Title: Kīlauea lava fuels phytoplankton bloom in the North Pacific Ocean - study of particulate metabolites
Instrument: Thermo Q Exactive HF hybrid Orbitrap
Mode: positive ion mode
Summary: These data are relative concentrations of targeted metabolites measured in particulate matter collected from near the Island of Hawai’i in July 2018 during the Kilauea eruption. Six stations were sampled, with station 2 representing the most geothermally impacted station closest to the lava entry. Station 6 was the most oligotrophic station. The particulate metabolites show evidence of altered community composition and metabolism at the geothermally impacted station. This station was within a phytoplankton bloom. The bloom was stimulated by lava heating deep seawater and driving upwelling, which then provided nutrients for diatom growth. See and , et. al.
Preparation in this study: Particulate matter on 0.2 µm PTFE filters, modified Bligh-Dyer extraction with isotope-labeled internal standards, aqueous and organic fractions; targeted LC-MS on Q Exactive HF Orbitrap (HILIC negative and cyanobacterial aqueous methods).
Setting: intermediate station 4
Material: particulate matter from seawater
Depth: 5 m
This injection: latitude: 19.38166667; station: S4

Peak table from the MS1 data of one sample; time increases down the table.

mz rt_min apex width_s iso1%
752.5732 0.71 8.9e5 2 -
406.7725 0.71 8.6e5 2 -
466.7286 0.71 8.5e5 1 -
564.7351 0.71 8.4e5 1 -
702.6466 0.71 8.3e5 1 -
762.6021 0.71 7.8e5 1 -
622.6933 0.71 7.7e5 1 -
612.6648 0.71 7.6e5 2 -
348.8138 0.71 7.6e5 2 -
150.9323 0.71 7.6e5 2 -
396.7899 0.71 7.5e5 2 -
672.6206 0.71 7.2e5 2 -
552.7090 0.71 7.1e5 1 -
642.6909 0.71 7.1e5 1 -
210.9056 0.71 6.8e5 2 -
288.9219 0.71 6.6e5 1 -
336.8521 0.71 6.2e5 2 -
270.8615 0.71 6.2e5 2 -
670.6234 0.71 6.0e5 2 -
562.7379 0.71 5.5e5 1 -
616.6588 0.71 5.4e5 2 -
730.5791 0.71 4.9e5 2 -
812.5283 0.71 4.2e5 1 -
220.9345 0.71 8.8e5 2 -
350.8110 0.71 8.6e5 2 -
446.8205 0.71 8.3e5 1 -
182.0788 0.71 7.5e5 2 -
504.7791 0.71 7.3e5 1 -
406.7838 0.71 4.3e5 4 -
193.9737 0.71 4.0e5 2 -
245.0784 0.71 3.6e5 1 -
298.8797 0.71 3.6e5 2 -
290.8665 0.72 8.5e5 4 -
252.1441 0.72 8.2e5 3 -
170.0683 0.72 4.6e5 2 -
192.0243 0.72 4.1e5 2 -
148.0604 0.72 7.6e5 2 -
232.9079 0.72 6.0e5 3 -
348.8251 0.72 5.9e5 3 -
112.0066 0.72 5.0e5 10 -
271.9188 0.72 3.7e5 5 -
712.5188 0.72 3.4e5 1 -
129.0660 0.73 7.0e5 3 -
408.7807 0.73 4.2e5 4 -
782.4429 0.73 4.1e5 3 -
290.8481 0.73 3.9e5 6 -
652.5630 0.73 3.5e5 3 -
506.6276 0.73 3.5e5 2 -
176.0918 0.73 8.9e5 3 -
177.9462 0.73 4.1e5 7 -
291.0686 0.73 3.7e5 2 -
346.8883 0.73 3.2e5 5 -
130.0500 0.73 3.0e5 3 -
288.8509 0.73 2.9e5 5 -
247.9484 0.73 2.8e5 6 -
356.7351 0.73 2.6e5 5 -
121.0320 0.74 6.8e5 3 -
189.1234 0.74 5.2e5 3 -
366.7218 0.74 5.0e5 6 -
664.5285 0.74 4.9e5 3 -
642.5344 0.74 4.5e5 3 -
252.8369 0.74 4.2e5 5 -
702.4898 0.74 4.1e5 3 -
145.0608 0.74 3.9e5 2 -
426.6772 0.74 3.9e5 5 -
368.7189 0.74 3.8e5 6 -
190.8482 0.74 3.8e5 8 -
582.5787 0.74 3.7e5 3 -
293.7856 0.74 3.5e5 5 -
668.5226 0.74 3.4e5 2 -
514.6694 0.74 3.3e5 5 -
396.7366 0.74 3.2e5 4 -
704.4872 0.74 3.2e5 3 -
340.7752 0.74 2.9e5 3 -
386.7150 0.74 2.9e5 5 -
321.8459 0.74 2.8e5 5 -
450.6654 0.74 2.7e5 2 -
414.6937 0.74 2.6e5 5 -
540.5969 0.74 2.6e5 5 -
454.7741 0.74 2.4e5 2 -
640.5371 0.74 2.3e5 4 -
190.1074 0.74 7.6e5 4 -
246.1166 0.74 6.0e5 3 -
398.7521 0.74 5.7e5 10 -
277.8500 0.74 5.3e5 5 -
586.5727 0.74 4.9e5 5 -
396.7551 0.74 4.9e5 7 -
644.5314 0.74 4.5e5 3 -
666.5256 0.74 4.5e5 2 -
192.8812 0.74 4.4e5 6 -
310.7599 0.74 4.4e5 6 -
267.0952 0.74 4.4e5 2 -
542.5938 0.74 4.3e5 3 -
530.6112 0.74 4.2e5 3 -
610.5638 0.74 3.9e5 2 -
219.8914 0.74 3.9e5 5 -
396.8153 0.74 3.8e5 7 -
454.7138 0.74 3.7e5 6 -
472.6525 0.74 3.5e5 4 -
544.6172 0.74 3.4e5 3 -
233.8718 0.74 3.4e5 8 -
482.6385 0.74 3.4e5 5 -
178.8648 0.74 3.4e5 6 -
464.6640 0.74 3.4e5 4 -
588.5694 0.74 3.2e5 3 -
125.1304 0.74 3.0e5 2 -
338.7781 0.74 3.0e5 5 -
400.7492 0.74 3.0e5 7 -
351.7443 0.74 2.9e5 4 -
572.6282 0.74 2.7e5 5 -
662.5318 0.74 2.6e5 4 -
248.9525 0.74 2.6e5 7 -
311.8170 0.74 2.5e5 7 -
353.7414 0.74 2.5e5 5 -
698.4954 0.74 2.4e5 2 -
514.6508 0.74 2.4e5 2 -
119.0835 0.74 2.4e5 2 -
600.5526 0.74 2.3e5 2 -
364.7249 0.74 2.3e5 6 -
486.6324 0.74 2.2e5 4 -
208.8587 0.74 1.9e5 7 -
340.7935 0.75 9.2e5 8 -
338.7964 0.75 8.7e5 8 -
278.9008 0.75 7.2e5 9 -
333.1292 0.75 6.7e5 3 -
224.8762 0.75 6.6e5 9 -
256.9841 0.75 6.2e5 8 -
456.7107 0.75 5.4e5 6 -
406.7052 0.75 5.4e5 5 -
336.8595 0.75 5.0e5 9 -
180.8944 0.75 4.5e5 11 -
114.0777 0.75 4.1e5 2 -
394.8182 0.75 4.1e5 7 -
700.4926 0.75 4.0e5 3 -
484.6355 0.75 3.6e5 3 -
252.8009 0.75 3.3e5 6 -
250.8398 0.75 3.3e5 5 -
153.0393 0.75 2.9e5 9 -
342.7905 0.75 2.9e5 7 -
522.6227 0.75 2.8e5 3 -
646.5285 0.75 2.4e5 2 -
294.8850 0.75 2.3e5 7 -
512.6540 0.75 2.0e5 3 -
191.0736 0.75 1.9e5 1 -
185.0921 0.75 1.9e5 2 -
282.8348 0.75 8.9e5 9 -
147.0474 0.75 8.3e5 3 -
187.1077 0.75 7.3e5 2 -
584.5756 0.75 5.4e5 5 -
158.1037 0.75 4.5e5 2 -
139.1427 0.75 4.2e5 3 -
130.0864 0.75 3.8e5 3 -
223.0634 0.75 3.6e5 5 -
458.7077 0.75 3.5e5 7 -
231.8747 0.75 3.5e5 7 -
424.6803 0.75 3.4e5 5 -
398.7337 0.75 3.4e5 4 -
127.0503 0.75 3.2e5 3 -
291.8304 0.75 2.8e5 6 -
238.8206 0.75 2.8e5 5 -
502.7041 0.75 2.7e5 3 -
338.8567 0.75 2.6e5 8 -
254.8338 0.75 2.5e5 4 -
295.7828 0.75 2.2e5 4 -
446.7423 0.75 2.0e5 6 -
760.4484 0.75 1.8e5 2 -
101.0533 0.75 1.7e5 6 -
149.0631 0.76 5.8e5 2 -
192.8453 0.76 3.9e5 7 -
306.7657 0.76 3.5e5 6 -
444.7453 0.76 3.5e5 6 -
124.0871 0.76 3.2e5 7 -
158.0812 0.76 2.5e5 3 -
195.0765 0.76 2.4e5 4 -
330.7464 0.76 2.3e5 4 -
214.9426 0.76 2.2e5 8 -
233.9682 0.76 2.0e5 5 -
175.1077 0.76 8.0e5 3 -
209.0842 0.76 7.9e5 3 -
215.0162 0.76 7.7e5 1 -
162.0761 0.76 5.2e5 3 -
173.9161 0.76 3.8e5 8 -
137.9982 0.76 3.3e5 7 -
174.1125 0.76 3.2e5 4 -
328.7493 0.76 2.3e5 6 -
384.7893 0.76 2.2e5 7 -
290.0611 0.77 9.2e5 2 -
246.9552 0.77 8.3e5 6 23
118.1229 0.77 6.2e5 2 -
454.9782 0.77 5.5e5 2 -
348.0704 0.77 5.4e5 2 -
273.0944 0.77 4.9e5 2 -
370.0525 0.77 4.9e5 2 -
229.0427 0.77 4.1e5 2 -
260.9356 0.77 3.9e5 8 -
119.9877 0.77 3.8e5 10 -
231.9708 0.77 3.4e5 6 -
512.9372 0.77 3.3e5 2 -
392.0345 0.77 2.4e5 2 -
183.0364 0.77 2.3e5 7 -
